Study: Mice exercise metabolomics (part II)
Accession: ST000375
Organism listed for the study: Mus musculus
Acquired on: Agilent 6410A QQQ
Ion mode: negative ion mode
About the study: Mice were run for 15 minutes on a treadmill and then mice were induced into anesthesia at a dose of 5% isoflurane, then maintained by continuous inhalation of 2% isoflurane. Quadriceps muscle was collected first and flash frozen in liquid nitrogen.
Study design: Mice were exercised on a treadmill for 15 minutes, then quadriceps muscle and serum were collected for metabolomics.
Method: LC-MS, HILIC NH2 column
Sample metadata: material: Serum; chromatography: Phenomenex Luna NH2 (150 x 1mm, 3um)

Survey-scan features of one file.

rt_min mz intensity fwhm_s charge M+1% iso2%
6.31 539.281 1.3e3 11 - - -
6.31 501.266 1.2e3 21 - - -
6.32 477.251 1.7e3 29 - - -
6.32 461.253 1.5e3 20 1 48 -
6.32 357.193 1.5e3 25 - - -
6.32 343.182 1.4e3 22 - - -
6.32 315.159 1.4e3 6 - - -
6.32 523.280 1.4e3 18 - - -
6.32 168.973 1.3e3 12 - - -
6.34 401.212 1.3e3 25 - - -
6.34 309.180 1.3e3 17 - - -
6.36 174.067 2.1e3 34 - - -
6.36 309.185 1.3e3 11 - - -
6.36 205.063 1.3e3 18 - - -
6.37 174.066 2.1e3 95 - - -
6.37 143.078 1.5e3 39 - - -
6.39 463.241 1.9e3 35 - - -
6.39 453.241 1.3e3 19 - - -
6.39 255.033 1.2e3 25 - - -
6.41 419.217 2.0e3 50 - - -
6.41 287.127 1.3e3 8 - - -
6.42 351.218 1.9e3 20 - - -
6.42 409.213 1.9e3 38 - - -
6.42 273.133 1.7e3 40 - - -
6.42 491.267 1.3e3 7 - - -
6.44 447.242 2.1e3 102 - - -
6.44 403.209 2.0e3 26 - - -
6.44 139.083 1.2e3 204 - - -
6.46 173.049 2.0e3 13 - - -
6.46 435.238 1.6e3 7 - - -
6.46 475.266 1.3e3 9 - - -
6.47 431.227 1.8e3 19 - - -
6.47 311.174 1.7e3 13 - - -
6.47 349.190 1.4e3 52 - - -
6.47 537.277 1.2e3 21 - - -
6.49 225.085 1.8e3 9 - - -
6.49 329.163 1.6e3 26 - - -
6.49 337.205 1.5e3 33 - - -
6.49 1041.041 1.4e3 439 - - -
6.49 367.365 1.3e3 82 - - -
6.51 261.139 1.7e3 21 - - -
6.51 331.161 1.7e3 18 - - -
6.51 343.177 1.3e3 17 - - -
6.52 211.079 1.9e3 12 - - -
6.52 459.261 1.2e3 11 - - -
6.52 291.135 1.2e3 7 - - -
6.54 333.162 2.3e3 8 - - -
6.54 415.227 1.3e3 12 - - -
6.54 303.156 1.2e3 18 - - -
6.56 433.234 1.7e3 26 - - -
6.56 505.272 1.6e3 107 - - -
6.56 339.193 1.5e3 10 - - -
6.57 375.193 2.2e3 94 - - -
6.57 259.127 2.0e3 42 - - -
6.57 168.971 1.5e3 37 - - -
6.59 286.107 1.4e3 13 - - -
6.61 275.116 2.5e3 16 - - -
6.61 317.166 2.3e3 129 - - -
6.61 469.243 1.4e3 17 - - -
6.62 421.220 2.4e3 78 - - -
6.62 301.154 1.2e3 7 - - -
6.64 251.135 1.9e3 23 - - -
6.64 387.196 1.5e3 8 - - -
6.66 345.165 1.9e3 8 - - -
6.66 226.923 1.7e3 173 - - -
6.66 165.030 1.6e3 22 - - -
6.66 417.222 1.6e3 16 - - -
6.66 357.189 1.4e3 9 - - -
6.66 194.992 1.2e3 11 - - -
6.67 435.236 1.6e3 7 - - -
6.67 477.259 1.5e3 16 - - -
6.67 475.272 1.4e3 50 - - -
6.67 297.257 1.3e3 15 - - -
6.69 279.166 1.9e3 13 - - -
6.69 215.103 1.8e3 14 - - -
6.69 266.160 1.5e3 20 - - -
6.71 359.181 1.9e3 23 - - -
6.71 205.061 1.3e3 46 - - -
6.72 127.047 1.8e3 144 - - -
6.72 289.137 1.6e3 5 - - -
6.72 279.238 1.4e3 80 - - -
6.72 311.169 1.3e3 17 - - -
6.74 208.941 2.1e3 6 - - -
6.74 315.155 1.8e3 12 - - -
6.74 493.250 1.5e3 7 - - -
6.74 339.195 1.4e3 25 - - -
6.74 286.109 1.4e3 21 - - -
6.74 230.994 1.4e3 50 - - -
6.74 445.237 1.2e3 25 - - -
6.76 113.068 2.4e3 345 - - -
6.76 479.269 1.6e3 6 - - -
6.77 213.189 1.9e3 24 - - -
6.77 141.019 1.7e3 11 - - -
6.77 479.262 1.3e3 12 - - -
6.79 351.225 2.1e3 10 - - -
6.79 331.165 1.6e3 22 - - -
6.79 463.242 1.6e3 19 - - -
6.79 273.137 1.5e3 9 - - -
6.79 491.273 1.5e3 19 - - -
6.81 473.282 2.3e3 22 - - -
